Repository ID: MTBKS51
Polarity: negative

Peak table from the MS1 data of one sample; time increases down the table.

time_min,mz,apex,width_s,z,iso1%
16.63,991.739,2.1e1,4,-,-
16.63,136.895,1.5e1,7,-,-
16.63,182.995,1.5e1,5,-,-
16.63,883.689,2.6e1,4,-,-
16.63,833.665,2.3e1,3,-,-
16.63,1253.898,2.3e1,4,-,-
16.63,1168.868,2.2e1,6,-,-
16.63,923.739,2.1e1,3,-,-
16.63,102.937,2.1e1,8,-,-
16.63,222.848,1.7e1,6,-,-
16.63,575.743,1.6e1,4,-,-
16.64,1123.851,3.5e1,7,-,-
16.64,1267.885,2.1e1,3,-,-
16.64,1227.895,1.8e1,5,-,-
16.65,466.347,3.9e1,6,-,-
16.65,930.693,2.6e1,6,-,-
16.65,1163.883,2.4e1,4,-,-
16.65,764.584,2.2e1,5,-,-
16.65,957.718,2.0e1,3,-,-
16.65,765.622,1.6e1,4,-,-
16.65,955.688,1.4e1,4,-,-
16.66,118.934,1.1e1,4,-,-
16.67,1093.842,4.4e1,4,-,-
16.67,717.518,3.7e1,4,-,-
16.67,1050.787,3.6e1,5,-,-
16.67,1020.797,2.5e1,4,-,-
16.67,919.678,2.3e1,7,-,-
16.67,325.188,2.2e1,4,-,-
16.67,123.906,1.8e1,5,-,-
16.68,1117.834,3.8e1,4,-,-
16.68,293.183,3.0e1,5,-,-
16.68,1019.780,2.2e1,5,-,-
16.68,926.240,2.0e1,5,-,-
16.68,409.273,2.3e1,3,-,-
16.68,1138.822,1.9e1,4,-,-
16.69,1064.794,4.4e1,5,-,-
16.69,882.718,2.9e1,8,-,-
16.69,1179.855,2.5e1,4,-,-
16.69,1116.842,2.4e1,5,-,-
16.70,1090.823,5.1e1,5,-,-
16.70,1131.836,4.7e1,9,-,-
16.70,1065.783,3.5e1,3,-,-
16.70,861.641,2.4e1,3,-,-
16.70,1034.768,2.3e1,4,-,-
16.70,1281.922,2.2e1,5,-,-
16.70,886.686,2.2e1,9,-,-
16.70,1439.989,2.0e1,6,-,-
16.71,883.679,4.0e1,6,-,-
16.71,1007.755,2.9e1,5,-,-
16.71,1101.851,2.6e1,4,-,-
16.71,1166.828,2.1e1,4,-,-
16.72,466.351,4.9e1,5,-,-
16.72,698.497,4.7e1,5,-,-
16.72,1078.809,4.2e1,5,-,-
16.72,627.452,3.8e1,5,-,-
16.72,134.897,3.6e1,8,-,-
16.72,1195.873,3.2e1,5,-,-
16.72,1114.793,1.7e1,5,-,-
16.73,1137.858,4.9e1,5,-,-
16.73,910.735,3.4e1,3,-,-
16.73,1061.798,2.4e1,7,-,-
16.74,763.568,4.0e1,6,-,-
16.74,1156.860,2.8e1,4,-,-
16.74,992.782,2.3e1,4,-,-
16.74,1130.819,2.0e1,4,-,-
16.74,1064.807,5.1e1,5,-,-
16.74,671.480,2.7e1,4,-,-
16.74,822.614,2.4e1,13,-,-
16.75,952.781,4.9e1,13,-,-
16.75,1102.831,2.4e1,4,-,-
16.75,118.932,1.3e1,4,-,-
16.75,123.903,1.2e1,3,-,-
16.76,423.332,6.1e1,13,-,-
16.76,979.774,5.0e1,4,-,-
16.76,485.288,3.3e1,5,-,-
16.76,859.561,3.0e1,3,-,-
16.76,899.671,2.7e1,2,-,-
16.77,479.327,4.2e1,4,-,-
16.77,881.712,3.8e1,8,-,-
16.77,1146.827,2.8e1,3,-,-
16.77,978.780,1.1e1,6,-,-
16.78,655.504,5.4e1,3,-,-
16.78,1162.855,3.7e1,6,-,-
16.78,911.716,3.1e1,2,-,-
16.78,832.646,3.1e1,8,-,-
16.78,1034.784,2.4e1,4,-,-
16.78,926.235,2.3e1,3,-,-
16.78,1210.864,1.9e1,4,-,-
16.79,1123.851,6.4e1,4,-,-
16.79,1151.863,4.2e1,5,-,-
16.79,1177.833,4.1e1,3,-,-
16.79,861.615,2.4e1,4,-,-
16.79,1256.880,1.6e1,4,-,-
16.79,1141.831,4.2e1,6,-,-
16.79,1239.902,3.7e1,7,-,-
16.79,918.667,2.8e1,4,-,-
16.79,1051.786,2.6e1,3,-,-
16.79,891.718,2.6e1,5,-,-
16.79,1013.787,2.4e1,6,-,-
16.79,1020.765,2.0e1,5,-,-
16.80,917.679,4.8e1,4,-,-
16.80,1156.825,3.2e1,4,-,-
16.80,102.934,2.5e1,5,-,-
16.81,670.505,5.2e1,5,-,-
16.81,931.697,4.4e1,5,-,-
16.81,627.441,3.6e1,4,-,-
16.81,953.756,3.3e1,3,-,-
16.81,1175.851,3.0e1,4,-,-
16.82,698.508,5.1e1,6,-,-
16.82,1195.863,3.9e1,4,-,-
16.82,1021.765,3.8e1,4,-,-
16.82,884.706,2.0e1,4,-,-
16.83,926.698,2.4e1,3,-,-
16.83,1140.796,1.4e1,4,-,-
16.84,910.728,5.9e1,4,-,-
16.84,1141.808,4.7e1,4,-,-
16.84,1118.840,4.5e1,7,-,-
16.84,980.782,4.0e1,5,-,-
16.84,1109.835,3.8e1,4,-,-
16.84,939.698,2.2e1,4,-,-
16.84,797.621,1.8e1,5,-,-
16.85,930.711,5.6e1,17,-,-
16.85,1163.866,4.9e1,7,-,-
16.85,913.699,4.6e1,6,-,-
16.85,985.790,4.4e1,7,-,-
16.85,1153.820,4.0e1,5,-,-
16.85,1019.758,4.0e1,5,-,-
16.85,1179.844,3.8e1,12,-,-
16.85,715.521,3.5e1,5,-,-
16.85,1178.848,3.2e1,4,-,-
16.85,949.751,3.0e1,5,-,-
16.85,995.774,2.7e1,4,-,-
16.85,114.935,2.1e1,4,-,-
16.85,1038.785,2.1e1,5,-,-
16.85,1041.812,1.7e1,4,-,-
16.85,1049.789,6.2e1,13,-,-
16.85,882.724,6.0e1,6,-,-
16.85,759.613,5.2e1,15,1,51
16.85,1155.829,4.2e1,5,-,-
16.85,1007.739,4.1e1,4,-,-
16.85,993.749,3.9e1,7,-,-
16.85,1128.817,3.2e1,4,-,-
16.85,1158.835,3.1e1,5,1,88
16.85,1196.875,2.5e1,5,-,-
16.85,926.238,2.2e1,6,-,-
16.86,763.579,6.0e1,12,1,67
16.86,1078.813,5.7e1,5,-,-
16.86,981.777,5.2e1,10,-,-
16.86,1145.869,5.0e1,5,-,-
16.86,1035.758,4.1e1,6,-,-
16.86,872.670,2.6e1,5,-,-
16.86,800.599,2.5e1,4,-,-
16.86,1184.846,2.1e1,7,-,-
16.86,1269.937,1.9e1,7,-,-
16.87,395.268,5.5e1,16,-,-
16.87,1132.853,5.2e1,14,-,-
16.87,1131.848,4.5e1,11,-,-
16.87,712.507,4.4e1,4,-,-
16.87,890.701,4.4e1,25,-,-
16.87,905.668,4.3e1,12,-,-
16.87,1021.753,4.3e1,12,-,-
16.87,899.672,4.0e1,4,-,-
16.87,1176.848,3.6e1,3,-,-
16.87,1113.807,3.0e1,6,-,-
16.87,409.278,2.9e1,5,-,-
16.87,1210.900,2.6e1,5,-,-
16.87,1297.954,1.6e1,6,-,-
16.88,1103.847,5.3e1,16,1,110
16.88,1013.795,4.3e1,11,-,-
16.88,803.586,3.7e1,5,-,-
16.88,1115.829,3.7e1,8,-,-
16.88,802.620,3.6e1,4,-,-
16.88,1247.841,1.7e1,4,-,-
16.88,381.289,1.6e1,4,-,-
16.89,919.672,5.1e1,6,1,75
16.89,1051.793,4.0e1,6,-,-
16.89,985.802,3.8e1,4,-,-
16.89,984.792,3.8e1,9,-,-
16.89,641.442,3.7e1,4,-,-
16.89,1226.894,3.6e1,15,-,-
16.89,945.714,3.2e1,10,-,-
16.89,886.672,3.0e1,6,-,-
16.89,1338.012,2.3e1,4,-,-
16.89,1183.811,2.2e1,3,-,-
16.89,201.861,2.0e1,4,-,-
16.90,807.630,4.4e1,9,-,-
16.90,495.322,3.7e1,9,-,-
16.90,480.327,2.6e1,5,-,-
16.90,1046.767,2.1e1,4,-,-
16.90,1005.742,5.2e1,7,-,-
16.90,700.516,4.0e1,10,-,-
16.90,1020.769,2.5e1,4,-,-
16.90,1256.902,1.7e1,4,-,-
16.91,1139.779,3.8e1,3,-,-
16.91,557.378,3.6e1,6,-,-
16.91,1253.906,3.5e1,9,-,-
16.91,953.764,3.0e1,5,-,-
16.91,1043.798,2.7e1,10,-,-
16.91,1045.796,1.7e1,4,-,-
16.92,941.719,3.5e1,4,-,-
